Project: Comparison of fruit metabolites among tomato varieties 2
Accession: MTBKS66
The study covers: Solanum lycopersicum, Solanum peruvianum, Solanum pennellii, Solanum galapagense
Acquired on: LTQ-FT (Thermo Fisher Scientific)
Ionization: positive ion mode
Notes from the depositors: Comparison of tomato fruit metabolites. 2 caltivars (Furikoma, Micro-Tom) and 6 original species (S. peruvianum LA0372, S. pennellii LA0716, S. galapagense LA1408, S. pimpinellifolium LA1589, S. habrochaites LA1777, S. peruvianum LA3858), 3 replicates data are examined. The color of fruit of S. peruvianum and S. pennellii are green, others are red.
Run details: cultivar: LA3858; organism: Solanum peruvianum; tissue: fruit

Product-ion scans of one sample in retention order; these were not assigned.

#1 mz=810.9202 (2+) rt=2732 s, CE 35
665.9752=119 680.0658=469 722.3620=66 723.1343=70 736.6680=999 788.0984=170 793.2098=70 1065.4594=71 1164.5010=171 1165.6384=79 1221.4937=63 1222.4957=41

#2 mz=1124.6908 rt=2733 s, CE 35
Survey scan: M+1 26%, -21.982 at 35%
995.5740=63 1065.5758=333 1066.6033=999 1105.7927=91 1106.6589=232

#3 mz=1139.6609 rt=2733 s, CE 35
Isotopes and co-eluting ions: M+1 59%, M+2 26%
1081.5671=999 1121.5720=375

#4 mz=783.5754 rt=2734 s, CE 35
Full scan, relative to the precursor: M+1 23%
493.2831=123 502.3149=793 503.2545=260 520.3901=499 521.2112=999 599.6307=113 600.5938=249 765.1524=105

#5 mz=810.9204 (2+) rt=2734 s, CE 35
665.7477=101 666.5366=113 671.4170=50 680.0646=681 680.9428=53 722.6419=174 727.7541=81 736.3705=999 736.9953=671 788.0628=350 792.8856=84 793.5757=84 994.4849=78 1065.4668=104 1066.5144=55 1164.4771=219 1165.5188=183 1221.4760=108 1222.6217=68

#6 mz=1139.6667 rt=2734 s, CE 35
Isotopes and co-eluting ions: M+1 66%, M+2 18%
1010.4623=42 1081.5321=999 1121.5918=383

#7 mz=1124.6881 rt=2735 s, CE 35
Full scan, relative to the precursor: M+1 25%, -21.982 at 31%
994.5663=41 995.6112=68 1065.5771=402 1066.5614=999 1105.6287=95 1106.6257=232

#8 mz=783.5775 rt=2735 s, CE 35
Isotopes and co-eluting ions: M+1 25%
349.3937=50 391.3668=171 502.3765=789 503.5900=999 520.2595=473 521.3541=405 573.5845=292 574.3026=152 599.0184=83 600.6363=233 681.1281=177 765.5175=270

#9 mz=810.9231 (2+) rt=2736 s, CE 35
308.3006=51 666.0491=228 679.8026=493 680.4335=465 722.3207=108 722.9730=126 727.7341=118 736.3206=999 736.9620=901 788.1286=344 793.1876=156 794.0998=59 994.4128=96 1065.4341=160 1066.5024=67 1164.5127=337 1165.4822=216 1221.4744=121 1222.5839=93

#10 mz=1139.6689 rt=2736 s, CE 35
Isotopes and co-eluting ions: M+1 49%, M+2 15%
1010.5226=46 1081.5184=999 1121.5491=365

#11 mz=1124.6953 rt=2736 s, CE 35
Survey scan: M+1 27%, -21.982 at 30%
995.5168=72 1038.5952=43 1065.6914=233 1066.5879=999 1106.5652=270

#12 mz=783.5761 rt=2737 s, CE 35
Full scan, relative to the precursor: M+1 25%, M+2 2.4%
502.4014=999 503.4402=876 520.3137=146 521.3649=559 557.1358=162 599.8820=50 642.3544=46 762.6955=102

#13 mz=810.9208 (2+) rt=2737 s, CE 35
308.2278=48 666.0440=253 679.8649=558 680.5054=356 722.3536=134 722.9733=93 727.7511=83 736.2982=999 736.9571=889 788.2094=358 792.7457=52 793.4985=134 994.3419=72 995.4188=44 1065.4374=156 1066.4691=71 1164.5042=312 1165.4652=165 1221.4626=118 1222.5769=76

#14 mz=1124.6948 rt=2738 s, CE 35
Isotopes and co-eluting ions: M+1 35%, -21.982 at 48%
995.5944=67 1065.7383=380 1066.6411=999 1105.8538=81 1106.6479=249

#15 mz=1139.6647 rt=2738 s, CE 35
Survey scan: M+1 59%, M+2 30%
1010.4619=49 1081.5609=999 1082.6234=57 1121.5778=410

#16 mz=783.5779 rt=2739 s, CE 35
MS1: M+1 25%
443.4256=125 463.4604=40 490.9501=185 502.4025=999 503.3190=202 520.4633=602 521.3739=371 600.4924=62 765.7707=63

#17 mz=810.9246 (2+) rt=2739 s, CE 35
665.7877=72 666.5027=89 680.0434=537 680.9297=43 722.6414=117 736.5362=999 737.3604=92 787.7779=85 788.5220=112 793.3059=93 994.3855=49 1065.4324=60 1164.4971=164 1165.4458=88 1221.5151=81 1222.4998=55

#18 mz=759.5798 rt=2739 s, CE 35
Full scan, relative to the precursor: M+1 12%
252.8681=184 281.0304=240 307.3790=199 391.2701=150 407.4380=405 455.3151=353 472.4859=533 478.3924=999 496.2031=486 497.1929=405 502.5975=814 503.3917=486 536.1555=260 573.6760=117 574.3509=163 575.6524=336 576.4541=271 599.3525=396 618.4383=192 733.8606=416 735.3373=695 741.2166=333

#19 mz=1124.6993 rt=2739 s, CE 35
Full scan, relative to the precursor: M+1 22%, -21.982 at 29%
995.6711=81 1065.7667=190 1066.5901=999 1067.5762=48 1106.6719=246

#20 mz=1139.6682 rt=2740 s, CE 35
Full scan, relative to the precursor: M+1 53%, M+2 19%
1010.5215=46 1081.5513=999 1121.6166=373

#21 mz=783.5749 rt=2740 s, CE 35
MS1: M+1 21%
471.0279=102 478.3686=147 502.5383=971 503.3240=638 520.6465=999 521.5218=254 594.1171=49 600.2781=92 606.4598=50 607.1547=227 659.2109=202 723.2537=49 765.3587=118 765.9844=146

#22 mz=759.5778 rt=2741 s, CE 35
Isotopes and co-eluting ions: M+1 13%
259.1533=266 281.0182=587 285.1285=134 407.6879=345 455.2669=519 472.2469=90 478.4370=999 479.5786=769 496.3398=292 497.2973=410 502.4162=524 503.1192=101 520.6540=99 521.3950=99 526.9590=125 574.6944=350 576.6496=331 613.1559=117 717.4133=155 723.6569=348 735.1487=895 742.4094=111

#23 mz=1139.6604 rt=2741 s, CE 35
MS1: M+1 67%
1010.5549=41 1081.5468=999 1121.6272=395

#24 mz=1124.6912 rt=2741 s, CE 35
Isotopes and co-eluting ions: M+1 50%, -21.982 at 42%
995.6576=75 1065.8020=331 1066.6499=999 1096.5844=43 1105.8121=58 1106.6785=272

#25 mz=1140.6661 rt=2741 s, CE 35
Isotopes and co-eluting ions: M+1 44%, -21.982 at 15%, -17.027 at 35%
1081.6453=336 1082.5757=999 1121.6959=134 1122.5638=409

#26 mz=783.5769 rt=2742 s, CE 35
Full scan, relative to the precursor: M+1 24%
406.3526=109 431.1476=55 443.3586=81 502.2966=999 503.3389=780 520.2722=302 521.4901=667 526.3773=103 553.5761=192 600.4092=230 711.7176=97 753.3510=128

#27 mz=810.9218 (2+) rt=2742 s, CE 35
666.0471=120 680.0547=447 680.9600=42 722.6910=126 736.6064=999 788.0682=174 793.1306=90 994.4870=41 1065.4836=65 1066.5443=44 1164.4712=163 1165.5176=91 1221.6016=69 1222.5889=47

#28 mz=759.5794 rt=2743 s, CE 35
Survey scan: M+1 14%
224.9040=112 249.0564=190 319.2657=115 455.1568=591 478.0770=579 496.2880=999 497.4318=354 500.2859=90 502.4271=854 503.3245=424 521.3752=232 599.4622=240 601.1349=199 605.5582=136 613.2081=133 660.9854=163 701.4177=115 707.1666=167 732.0192=284 736.0909=149 741.6144=186 750.3234=113

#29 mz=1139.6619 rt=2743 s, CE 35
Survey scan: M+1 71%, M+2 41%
1081.5623=999 1121.5684=386

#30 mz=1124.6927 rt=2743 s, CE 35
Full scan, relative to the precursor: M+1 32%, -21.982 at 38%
995.6223=59 1065.5696=313 1066.6006=999 1105.7988=97 1106.5977=235

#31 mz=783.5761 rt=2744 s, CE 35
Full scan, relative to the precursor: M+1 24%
502.5042=604 503.3322=999 520.4048=259 521.5185=699 600.8382=252 607.0122=302 739.2241=308

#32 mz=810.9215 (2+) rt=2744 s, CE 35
666.0370=203 679.8204=512 680.5079=427 722.3773=146 723.0705=110 727.7990=58 736.3322=999 737.0440=728 788.0936=274 788.9216=77 793.1812=117 994.4654=60 1065.4623=111 1066.4904=53 1164.5078=288 1165.4834=146 1221.5510=115 1222.5863=63

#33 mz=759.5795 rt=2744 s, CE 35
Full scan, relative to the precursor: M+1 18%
381.1296=180 434.0474=177 455.1772=496 456.2903=426 472.9630=238 478.3229=491 479.4816=372 496.4413=296 497.3387=372 502.4784=249 503.4302=459 536.7778=316 545.6019=174 573.4106=223 574.3961=303 575.0851=166 576.8680=287 598.5048=352 599.5015=321 618.6894=369 688.6550=311 735.3135=999

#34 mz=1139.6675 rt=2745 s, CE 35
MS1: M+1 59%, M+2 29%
1081.5730=999 1121.5541=384

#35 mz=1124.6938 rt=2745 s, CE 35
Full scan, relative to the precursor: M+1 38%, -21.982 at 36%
995.5532=78 1065.6104=372 1066.6206=999 1067.5488=46 1105.7437=87 1106.6477=234

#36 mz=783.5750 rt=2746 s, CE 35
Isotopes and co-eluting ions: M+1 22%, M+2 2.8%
474.6661=122 502.5256=462 503.4644=397 520.5569=999 521.5356=47 553.4240=404 583.1895=228 599.5230=59

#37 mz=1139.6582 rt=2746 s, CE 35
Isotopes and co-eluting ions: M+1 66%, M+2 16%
1010.4902=49 1081.5360=999 1121.5903=410

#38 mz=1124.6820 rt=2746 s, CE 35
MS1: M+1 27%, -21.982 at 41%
995.5908=65 1038.5900=43 1065.7463=453 1066.6331=999 1105.7900=100 1106.6299=255

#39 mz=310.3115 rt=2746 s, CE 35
111.0639=56 135.1200=72 163.1982=57 177.1786=82 191.1668=49 198.2081=56 202.1016=60 203.9576=143 205.1525=42 209.1837=70 212.2383=53 240.2431=63 243.9863=214 244.9936=47 246.0012=422 247.0616=91 267.9641=318 275.2862=812 281.9929=694 293.2308=999

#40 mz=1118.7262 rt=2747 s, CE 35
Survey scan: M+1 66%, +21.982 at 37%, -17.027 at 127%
598.3785=290 609.1794=489 618.4728=551 838.0005=999 962.7533=341 1060.1317=813 1074.3621=814 1091.8705=371

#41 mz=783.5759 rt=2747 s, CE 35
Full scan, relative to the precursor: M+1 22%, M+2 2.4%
443.4703=71 461.4669=116 502.4650=999 503.3197=395 505.0055=139 520.2842=474 521.3068=362 530.3602=57 610.3308=72 634.3690=71 642.9724=132 724.4824=413

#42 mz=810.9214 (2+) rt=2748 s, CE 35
456.3075=40 666.0527=209 680.0432=885 680.9058=66 722.6406=242 727.5656=68 736.3015=999 736.9615=872 787.9437=231 788.5948=130 793.5295=145 994.3904=64 1065.3960=124 1066.4409=55 1164.5269=324 1165.4973=147 1221.5767=88 1222.5876=72

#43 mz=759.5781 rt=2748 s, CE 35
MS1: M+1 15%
281.0791=141 420.1613=129 430.3619=154 455.4153=999 472.3929=199 478.4099=511 479.4655=437 495.9780=660 497.3373=923 502.5356=483 521.4592=166 543.8581=453 563.2764=117 575.7922=361 576.5889=233 600.5533=203 635.5632=481 661.2814=130 735.2002=572 736.1704=120 737.2067=466 738.7614=432

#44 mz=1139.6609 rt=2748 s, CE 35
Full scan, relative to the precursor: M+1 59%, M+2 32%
1081.5549=999 1082.5922=46 1121.5714=405

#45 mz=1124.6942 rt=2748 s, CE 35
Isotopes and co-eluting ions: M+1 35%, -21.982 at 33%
995.6488=76 1065.7004=459 1066.6450=999 1105.5773=73 1106.5764=260

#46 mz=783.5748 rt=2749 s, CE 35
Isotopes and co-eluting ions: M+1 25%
502.4985=999 503.3512=679 520.5776=571 521.2830=46 652.2691=118 726.5330=85

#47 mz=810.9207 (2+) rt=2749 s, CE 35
456.2427=42 665.8254=170 666.5685=105 679.7908=473 680.4948=453 722.6234=256 727.6725=98 736.3195=999 736.9711=845 787.8366=151 788.5577=179 793.1342=122 794.0828=58 801.5150=46 994.4814=63 1065.4229=132 1066.4078=42 1164.4478=240 1165.4277=150 1221.4797=124 1222.6165=88

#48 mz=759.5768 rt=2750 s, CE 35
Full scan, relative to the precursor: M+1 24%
281.0457=203 352.0060=228 443.2146=118 455.2677=227 461.2829=242 478.5843=346 496.4285=501 497.4750=524 502.4129=999 503.3698=664 520.3709=158 521.3773=167 574.4978=117 575.3587=156 576.0786=171 599.3094=218 617.1956=170 618.7343=265 699.2665=184 735.1504=432 736.1034=227 741.2227=394

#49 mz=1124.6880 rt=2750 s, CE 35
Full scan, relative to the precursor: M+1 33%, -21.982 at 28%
995.6722=81 1065.7334=498 1066.6366=999 1105.7380=93 1106.6381=278

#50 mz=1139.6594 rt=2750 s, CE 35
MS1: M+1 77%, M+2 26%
1010.4796=46 1081.5685=999 1121.5852=417

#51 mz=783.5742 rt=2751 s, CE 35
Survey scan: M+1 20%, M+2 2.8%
305.2698=145 502.4260=990 503.3156=999 520.2441=480 521.1613=473 521.7759=55 600.0570=172 671.4020=52 755.1937=58

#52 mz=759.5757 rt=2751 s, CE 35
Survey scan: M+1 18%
281.1730=236 447.1605=194 453.1830=264 455.5569=809 478.4491=796 479.5223=293 496.5369=595 497.2381=166 502.3550=801 503.4969=999 520.2117=140 574.4605=296 575.8107=246 576.5966=153 599.2370=136 618.7973=349 630.5342=365 638.3080=174 691.5942=157 731.7981=444 735.3732=373 741.8934=432

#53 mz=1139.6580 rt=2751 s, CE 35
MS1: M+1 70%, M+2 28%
1081.5439=999 1121.6028=402

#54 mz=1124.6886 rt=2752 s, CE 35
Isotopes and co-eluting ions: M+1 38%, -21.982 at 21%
995.5574=63 1065.7960=352 1066.6357=999 1096.5631=43 1105.7683=78 1106.6340=250

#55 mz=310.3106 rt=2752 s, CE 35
149.1840=62 163.2049=77 177.0534=95 184.0982=55 202.0532=61 204.1432=131 205.1695=41 209.1750=76 226.2433=71 240.2898=83 244.0535=259 245.0284=55 246.0253=481 247.1287=81 254.3053=48 267.9593=385 275.2869=700 281.9975=839 283.0475=60 293.2477=999

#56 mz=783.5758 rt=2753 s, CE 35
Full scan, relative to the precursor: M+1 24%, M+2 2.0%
446.1733=169 502.3849=848 503.4735=456 520.5459=999 521.4006=283 597.8416=127 599.7074=49 651.6418=104 652.3646=323

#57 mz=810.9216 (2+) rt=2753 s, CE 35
666.0333=106 680.0103=457 681.0079=45 722.5886=117 727.6844=50 736.5456=999 737.4213=85 788.0448=144 793.2126=60 994.4012=48 1065.4636=77 1164.4989=161 1165.4604=87 1221.4530=79 1222.5593=45

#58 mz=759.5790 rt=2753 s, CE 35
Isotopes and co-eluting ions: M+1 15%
220.8541=228 265.9088=104 280.9156=139 281.7125=125 455.3958=959 456.1115=104 478.3740=552 479.2719=474 481.0623=122 496.1924=297 502.3927=824 503.3947=394 520.5097=99 560.2259=170 576.6136=111 609.5656=125 618.7589=361 710.5305=104 735.4095=999 736.3073=311 741.4930=106 743.3585=296

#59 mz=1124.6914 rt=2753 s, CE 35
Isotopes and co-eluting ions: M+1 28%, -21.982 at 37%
995.6052=62 1038.6194=41 1065.6945=237 1066.6014=999 1096.6454=43 1106.4862=301

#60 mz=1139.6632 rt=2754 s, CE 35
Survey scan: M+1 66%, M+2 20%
1010.5629=49 1081.6099=999 1121.5748=400

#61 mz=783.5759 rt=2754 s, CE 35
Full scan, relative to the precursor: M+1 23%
445.9376=54 502.2479=999 503.3723=688 520.2164=904 521.3267=931 553.5456=220 559.7856=441 599.2567=100 739.6242=47 765.5353=569

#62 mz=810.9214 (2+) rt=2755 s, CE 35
665.8235=144 666.6186=104 680.0176=757 680.9506=64 722.3492=74 723.0071=135 727.7589=105 736.3360=999 737.0721=679 787.8013=126 788.5368=116 793.1658=133 794.0456=43 801.6655=48 994.4717=54 995.5213=41 1065.4827=108 1066.5383=52 1164.5151=249 1165.4773=128 1221.4590=108 1222.6082=93

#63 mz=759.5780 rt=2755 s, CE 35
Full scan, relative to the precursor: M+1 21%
282.2236=60 283.1040=62 363.7365=84 447.8318=154 455.1292=285 468.3805=130 478.5468=338 479.4021=65 496.4500=252 497.5731=132 502.4519=772 503.5210=355 512.1201=53 545.3713=95 574.7022=104 576.5555=136 599.3839=90 618.8897=66 661.4327=293 723.0231=209 735.5512=999 741.5042=140
